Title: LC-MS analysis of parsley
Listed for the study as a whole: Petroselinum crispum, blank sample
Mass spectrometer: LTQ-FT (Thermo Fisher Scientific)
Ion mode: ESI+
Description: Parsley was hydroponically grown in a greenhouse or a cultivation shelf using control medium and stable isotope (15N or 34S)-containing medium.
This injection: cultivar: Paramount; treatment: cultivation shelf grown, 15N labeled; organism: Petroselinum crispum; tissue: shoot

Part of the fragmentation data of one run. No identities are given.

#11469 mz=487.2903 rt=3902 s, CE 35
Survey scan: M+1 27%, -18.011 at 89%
Intense [>25%]: 325.3188 469.4322 | Moderate [5-25%]: 295.0552 344.3006 406.3542 429.4173 441.1914 451.3413 457.2082 462.1712

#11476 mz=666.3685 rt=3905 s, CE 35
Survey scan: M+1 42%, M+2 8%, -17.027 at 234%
Intense [>25%]: 469.2880 509.9009 631.6326 633.5728 634.2950 647.4368 648.3722 649.2861 | Moderate [5-25%]: 325.3495 658.0182

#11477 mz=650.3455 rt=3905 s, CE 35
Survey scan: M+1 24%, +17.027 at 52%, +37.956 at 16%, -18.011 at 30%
Intense [>25%]: 617.2903 618.2777 | Moderate [5-25%]: 616.1642 631.4184 632.4673 | Faint [<5%]: 483.4303 495.4713 599.3633 600.3612 633.7812

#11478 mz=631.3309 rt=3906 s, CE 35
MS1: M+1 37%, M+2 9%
Intense [>25%]: 307.3528 323.2747 341.3312 349.3337 415.3818 433.3757 451.3474 469.2927 | Moderate [5-25%]: 215.1028 359.2850

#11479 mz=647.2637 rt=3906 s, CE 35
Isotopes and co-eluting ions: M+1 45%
Intense [>25%]: 615.3196 | Moderate [5-25%]: 614.4883 | Faint [<5%]: 327.2405 359.1564 449.1765 461.1921 481.3288 493.2532 629.3660

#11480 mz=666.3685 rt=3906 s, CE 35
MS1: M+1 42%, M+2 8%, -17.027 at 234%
Intense [>25%]: 523.6066 635.3307 648.9294 649.5673 651.3966 | Moderate [5-25%]: 287.0753 507.5270 631.3654 647.2180 650.4980

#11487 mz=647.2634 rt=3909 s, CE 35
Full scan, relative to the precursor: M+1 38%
Intense [>25%]: 615.3200 | Moderate [5-25%]: 614.4546 | Faint [<5%]: 301.1464 327.1647 461.2277 481.1740 493.3484

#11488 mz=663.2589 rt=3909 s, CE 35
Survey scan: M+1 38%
Intense [>25%]: 631.2523 | Moderate [5-25%]: 587.4410 630.4385 | Faint [<5%]: 287.1830 305.1799 497.1704 586.7556 603.3932 644.5578 645.4639

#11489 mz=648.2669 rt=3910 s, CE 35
Intense [>25%]: 615.3066 616.3112 | Faint [<5%]: 289.2179 327.1591 359.2171 481.2589 493.2362

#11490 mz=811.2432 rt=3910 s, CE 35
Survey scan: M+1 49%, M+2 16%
Intense [>25%]: 271.0461 519.2250 | Moderate [5-25%]: 433.1232 563.3426 | Faint [<5%]: 313.2225 475.2386 501.3082 545.3107 725.3870 793.3884

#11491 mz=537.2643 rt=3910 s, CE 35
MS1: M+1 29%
Intense [>25%]: 373.2377 | Moderate [5-25%]: 355.2897 | Faint [<5%]: 215.1530 251.3080 267.1837 327.3679 391.2314 519.4171

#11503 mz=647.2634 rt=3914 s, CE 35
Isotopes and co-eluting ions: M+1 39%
Intense [>25%]: 615.3196 | Moderate [5-25%]: 614.5189 | Faint [<5%]: 289.1812 301.1208 327.2033 359.1669 449.3329 461.1903 481.3909 493.1840

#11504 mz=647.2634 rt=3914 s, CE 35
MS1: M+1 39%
Intense [>25%]: 615.2776 616.3881 | Faint [<5%]: 289.2397 327.1688 481.1254 493.2486

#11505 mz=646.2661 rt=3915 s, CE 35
Intense [>25%]: 614.2350 | Faint [<5%]: 326.0965 358.1375 479.1755 480.2226 492.2805 627.4090 628.3966

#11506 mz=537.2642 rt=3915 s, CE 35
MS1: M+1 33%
Intense [>25%]: 373.2626 | Moderate [5-25%]: 355.2225 | Faint [<5%]: 215.1621 251.2242 267.1561 327.2768 391.2506 491.1813 519.2188

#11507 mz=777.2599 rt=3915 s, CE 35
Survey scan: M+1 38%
Intense [>25%]: 271.0707 519.2124 | Moderate [5-25%]: 433.1329 475.1514 691.3053 | Faint [<5%]: 501.1591 529.2286 647.2829 651.2986 759.3227

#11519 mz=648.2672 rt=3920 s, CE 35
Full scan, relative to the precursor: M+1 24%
Intense [>25%]: 615.3051 616.3169 | Faint [<5%]: 289.2715 301.1922 327.1223 359.0408 481.2294 493.2057

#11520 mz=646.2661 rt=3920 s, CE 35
Intense [>25%]: 614.3033 | Moderate [5-25%]: 613.4224 | Faint [<5%]: 326.1304 358.1539 479.3005 480.2531 492.3052 627.3886 628.4709

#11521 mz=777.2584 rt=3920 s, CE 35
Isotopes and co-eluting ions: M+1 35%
Intense [>25%]: 271.0498 519.1462 | Moderate [5-25%]: 433.1220 529.1919 691.1568 | Faint [<5%]: 313.1697 475.2138 501.2057 647.3226 759.2542

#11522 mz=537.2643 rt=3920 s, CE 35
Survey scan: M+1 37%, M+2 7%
Intense [>25%]: 373.3137 | Moderate [5-25%]: 355.2443 | Faint [<5%]: 215.0971 233.1860 251.1646 267.2174 327.3653 391.3098 491.2823 519.3026

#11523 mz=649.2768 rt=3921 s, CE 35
Intense [>25%]: 616.2985 | Moderate [5-25%]: 617.2984 | Faint [<5%]: 327.2628 328.2515 482.3379 494.2752

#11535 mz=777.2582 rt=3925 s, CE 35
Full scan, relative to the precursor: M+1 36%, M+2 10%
Intense [>25%]: 271.0697 519.1285 | Moderate [5-25%]: 433.1927 529.3385 691.1598 | Faint [<5%]: 475.1931 501.2302 568.5419 647.4163 759.3152

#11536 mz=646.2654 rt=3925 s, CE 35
Intense [>25%]: 614.3487 | Moderate [5-25%]: 613.4545 | Faint [<5%]: 326.2672 358.0721 479.2291 480.2648 492.3220 627.3642 628.4369

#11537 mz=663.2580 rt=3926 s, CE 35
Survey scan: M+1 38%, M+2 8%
Intense [>25%]: 631.3054 632.2626 | Moderate [5-25%]: 587.3679 588.4648 | Faint [<5%]: 305.2302 497.1786 603.4062 604.4027 645.3616 646.3908

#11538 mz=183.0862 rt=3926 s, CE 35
Intense [>25%]: 146.9949 164.9674 | Moderate [5-25%]: 128.9332 141.9876 | Faint [<5%]: 69.0087 99.0362 110.9701

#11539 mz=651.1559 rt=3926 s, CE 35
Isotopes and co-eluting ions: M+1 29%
Intense [>25%]: 271.0846 519.1377 618.2516 | Moderate [5-25%]: 433.1095 565.2301 | Faint [<5%]: 403.2306 475.1616 619.3038 632.4014 633.2752

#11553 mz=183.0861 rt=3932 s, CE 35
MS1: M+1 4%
Intense [>25%]: 146.9756 165.0584 | Moderate [5-25%]: 128.9485 141.9134 | Faint [<5%]: 69.0408 87.0643 98.9983 111.0161

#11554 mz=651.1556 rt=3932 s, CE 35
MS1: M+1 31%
Intense [>25%]: 271.0552 519.2526 | Moderate [5-25%]: 433.1721 565.1721 618.2955 | Faint [<5%]: 403.4011 475.2338 607.2653 632.3528 633.2195

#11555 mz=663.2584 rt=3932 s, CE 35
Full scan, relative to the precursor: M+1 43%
Intense [>25%]: 631.2786 632.2610 | Moderate [5-25%]: 587.3631 588.3616 646.3937 | Faint [<5%]: 305.1397 497.3007 509.2682 604.4456 645.4162

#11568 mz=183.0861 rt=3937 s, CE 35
Intense [>25%]: 146.9526 164.9558 | Moderate [5-25%]: 129.0145 141.9888 | Faint [<5%]: 68.9423 86.9758 99.0351 111.0479 123.1320
